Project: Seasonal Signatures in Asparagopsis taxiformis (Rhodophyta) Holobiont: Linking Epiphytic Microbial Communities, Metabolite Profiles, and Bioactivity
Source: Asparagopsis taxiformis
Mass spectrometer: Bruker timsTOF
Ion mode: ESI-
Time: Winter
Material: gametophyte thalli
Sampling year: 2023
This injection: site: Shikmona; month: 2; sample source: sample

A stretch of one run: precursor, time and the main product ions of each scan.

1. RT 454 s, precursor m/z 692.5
[
126.9: 999
158.8: 415
160.8: 240
236.8: 284
238.8: 396
250.8: 175
362.8: 145
534.7: 115
612.6: 136
692.8: 147
]

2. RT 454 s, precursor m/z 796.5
[
116.9: 122
126.9: 999
158.8: 114
180.8: 189
182.8: 388
216.8: 210
638.5: 132
640.5: 122
640.5: 104
700.5: 111
]

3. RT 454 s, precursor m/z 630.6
[
116.9: 268
126.9: 843
410.7: 253
412.7: 507
491.7: 249
492.7: 999
494.7: 590
]

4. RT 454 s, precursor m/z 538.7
[
174.8: 999
]

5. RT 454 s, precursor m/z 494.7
[
126.9: 999
]

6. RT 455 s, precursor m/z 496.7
[
126.9: 999
213.2: 513
]

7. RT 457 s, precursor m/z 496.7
[
126.9: 999
]

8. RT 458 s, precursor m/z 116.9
[
100.9: 999
116.9: 703
]

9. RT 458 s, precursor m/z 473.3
[
126.9: 481
473.3: 999
]

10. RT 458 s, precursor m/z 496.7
[
126.9: 999
]

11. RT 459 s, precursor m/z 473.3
[
372.8: 438
472.9: 586
473.3: 999
]

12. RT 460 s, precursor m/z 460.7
[
126.9: 999
301.1: 462
]

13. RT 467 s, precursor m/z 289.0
[
126.9: 999
204.9: 121
289.0: 247
]

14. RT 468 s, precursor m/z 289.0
[
126.9: 999
289.0: 165
]

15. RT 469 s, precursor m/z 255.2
[
255.2: 999
]

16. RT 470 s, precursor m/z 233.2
[
233.2: 999
]

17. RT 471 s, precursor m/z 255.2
[
255.2: 999
]

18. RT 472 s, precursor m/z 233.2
[
220.7: 38
233.2: 999
]

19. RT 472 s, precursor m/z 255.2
[
255.2: 999
]

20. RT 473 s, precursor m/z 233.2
[
190.9: 44
233.2: 999
]

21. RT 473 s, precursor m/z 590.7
[
126.9: 999
216.8: 127
450.7: 200
]

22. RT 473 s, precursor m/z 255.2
[
255.2: 999
]

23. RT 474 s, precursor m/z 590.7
[
126.9: 999
262.9: 174
]

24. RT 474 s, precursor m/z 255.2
[
255.2: 999
]

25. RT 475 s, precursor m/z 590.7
[
126.9: 999
370.8: 270
]

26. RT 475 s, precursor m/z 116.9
[
116.9: 999
]

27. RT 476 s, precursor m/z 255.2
[
255.2: 999
]

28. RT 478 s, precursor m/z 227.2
[
188.9: 59
227.2: 999
]

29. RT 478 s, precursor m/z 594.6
[
126.9: 999
160.8: 397
238.8: 240
240.8: 427
]

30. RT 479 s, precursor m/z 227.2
[
179.9: 69
227.2: 999
]

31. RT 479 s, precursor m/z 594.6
[
126.9: 999
160.8: 493
194.8: 253
240.8: 320
]

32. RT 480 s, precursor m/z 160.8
[
118.9: 999
]

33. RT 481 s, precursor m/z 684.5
[
126.9: 999
]

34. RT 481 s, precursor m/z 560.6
[
126.9: 999
]

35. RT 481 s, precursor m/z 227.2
[
227.2: 999
]

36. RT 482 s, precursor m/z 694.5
[
126.9: 943
158.8: 338
160.8: 999
236.8: 387
238.8: 904
240.8: 514
360.8: 253
440.7: 289
454.8: 313
456.8: 271
]

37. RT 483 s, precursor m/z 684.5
[
126.9: 999
]

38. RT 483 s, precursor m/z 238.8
[
221.1: 999
]

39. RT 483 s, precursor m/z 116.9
[
116.9: 999
]

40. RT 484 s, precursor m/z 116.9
[
116.9: 999
]

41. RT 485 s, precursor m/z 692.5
[
126.9: 999
158.8: 984
160.8: 578
236.8: 798
238.8: 899
282.9: 341
360.8: 291
380.7: 201
532.7: 276
612.6: 221
]

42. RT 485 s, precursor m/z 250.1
[
126.9: 184
250.1: 999
]

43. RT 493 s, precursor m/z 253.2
[
253.2: 999
]

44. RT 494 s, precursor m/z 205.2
[
189.1: 41
205.2: 999
]

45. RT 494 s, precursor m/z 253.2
[
253.2: 999
]

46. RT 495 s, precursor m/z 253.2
[
253.2: 999
]

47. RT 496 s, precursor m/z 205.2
[
189.1: 33
205.2: 999
]

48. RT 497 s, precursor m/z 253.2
[
235.2: 143
253.2: 999
]

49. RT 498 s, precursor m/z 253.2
[
199.8: 48
253.2: 999
]

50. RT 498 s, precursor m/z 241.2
[
241.2: 999
]

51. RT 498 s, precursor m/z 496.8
[
334.9: 768
433.3: 999
]

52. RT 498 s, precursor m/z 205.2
[
189.1: 17
205.2: 999
]

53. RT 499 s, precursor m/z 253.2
[
235.2: 41
253.2: 999
]

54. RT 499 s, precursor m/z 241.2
[
241.2: 999
]

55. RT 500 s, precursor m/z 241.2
[
241.2: 999
]

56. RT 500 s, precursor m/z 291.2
[
126.9: 731
291.2: 999
291.2: 567
]

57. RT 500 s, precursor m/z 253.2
[
158.9: 57
253.2: 999
]

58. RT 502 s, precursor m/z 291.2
[
126.9: 202
291.2: 999
]

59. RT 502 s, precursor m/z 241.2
[
241.2: 999
]

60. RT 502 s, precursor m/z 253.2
[
253.2: 999
]

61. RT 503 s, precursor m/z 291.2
[
291.2: 999
]

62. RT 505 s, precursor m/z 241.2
[
241.2: 999
]

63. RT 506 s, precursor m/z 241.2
[
137.0: 54
241.2: 999
]

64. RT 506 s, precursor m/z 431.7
[
429.7: 232
431.7: 999
]

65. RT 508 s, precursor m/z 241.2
[
241.2: 999
]

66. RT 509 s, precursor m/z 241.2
[
241.2: 999
]

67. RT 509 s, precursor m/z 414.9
[
126.9: 999
414.9: 806
]

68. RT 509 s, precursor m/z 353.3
[
353.3: 999
]

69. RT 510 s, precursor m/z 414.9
[
126.9: 999
158.0: 71
329.3: 74
334.9: 97
414.9: 810
]

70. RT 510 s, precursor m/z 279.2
[
279.2: 999
]

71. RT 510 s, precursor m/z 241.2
[
241.2: 999
]

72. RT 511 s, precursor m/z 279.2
[
279.2: 999
]

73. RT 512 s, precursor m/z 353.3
[
336.3: 114
353.3: 999
]

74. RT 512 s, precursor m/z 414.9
[
126.9: 908
414.9: 999
]

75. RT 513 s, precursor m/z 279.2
[
279.2: 999
]

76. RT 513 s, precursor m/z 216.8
[
172.8: 999
]

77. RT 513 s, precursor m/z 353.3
[
223.1: 116
227.2: 94
335.3: 128
353.3: 999
]

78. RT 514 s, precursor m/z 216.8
[
116.9: 577
172.8: 999
]

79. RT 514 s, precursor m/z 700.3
[
126.9: 856
252.0: 176
312.3: 999
313.3: 416
476.3: 407
516.3: 250
641.6: 444
]

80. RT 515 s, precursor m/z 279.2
[
128.0: 185
279.2: 999
]

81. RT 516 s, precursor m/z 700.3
[
116.9: 146
126.9: 791
214.8: 133
305.0: 257
312.3: 999
313.3: 172
476.3: 280
516.3: 225
641.6: 290
641.6: 329
]

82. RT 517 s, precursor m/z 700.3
[
126.9: 949
305.0: 163
312.3: 999
313.3: 173
314.3: 156
338.2: 125
456.3: 209
476.3: 274
496.3: 108
641.6: 137
]

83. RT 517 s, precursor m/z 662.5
[
126.9: 913
419.8: 306
420.8: 473
421.7: 363
421.7: 236
422.8: 416
498.7: 685
500.7: 999
502.7: 579
582.6: 212
]

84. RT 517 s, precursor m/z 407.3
[
153.0: 85
382.3: 74
389.3: 999
390.2: 83
390.3: 166
407.3: 150
407.3: 107
]

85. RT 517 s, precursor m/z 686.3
[
126.9: 999
]

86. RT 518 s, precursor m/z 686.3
[
126.9: 999
312.3: 146
]

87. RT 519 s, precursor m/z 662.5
[
126.9: 999
420.7: 246
420.8: 281
422.8: 411
498.7: 234
500.7: 921
502.7: 506
581.6: 324
583.6: 337
617.5: 260
]

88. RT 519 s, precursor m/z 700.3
[
126.9: 820
305.0: 374
312.3: 999
313.3: 697
436.3: 276
456.3: 191
476.3: 595
497.3: 280
516.3: 255
641.6: 395
]

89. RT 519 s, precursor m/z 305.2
[
161.1: 422
203.1: 215
219.1: 999
220.1: 168
289.2: 667
305.2: 612
]

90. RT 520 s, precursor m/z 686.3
[
126.9: 999
312.3: 233
476.3: 251
]

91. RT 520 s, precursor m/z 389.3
[
329.3: 999
]

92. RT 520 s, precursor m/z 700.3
[
120.1: 163
126.9: 495
305.0: 241
312.3: 999
313.3: 225
476.3: 582
496.3: 273
497.3: 163
516.3: 277
641.6: 202
]

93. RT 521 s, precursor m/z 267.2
[
206.2: 311
267.2: 999
]

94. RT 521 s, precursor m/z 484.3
[
179.0: 285
312.3: 999
313.3: 252
]

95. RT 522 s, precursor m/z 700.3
[
116.9: 227
126.9: 511
132.6: 124
305.0: 111
312.3: 999
313.3: 201
476.3: 289
477.3: 170
496.3: 132
641.6: 279
]

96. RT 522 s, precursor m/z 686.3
[
126.9: 999
238.8: 331
355.3: 276
]

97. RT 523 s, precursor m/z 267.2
[
267.2: 999
]

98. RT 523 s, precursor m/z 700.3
[
126.9: 413
285.0: 80
305.0: 151
312.3: 999
313.3: 251
476.3: 83
477.3: 83
496.3: 99
516.3: 105
641.6: 192
]

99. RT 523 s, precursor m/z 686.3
[
116.9: 422
126.9: 999
135.1: 198
395.2: 278
]

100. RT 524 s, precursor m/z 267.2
[
206.2: 358
267.2: 999
]
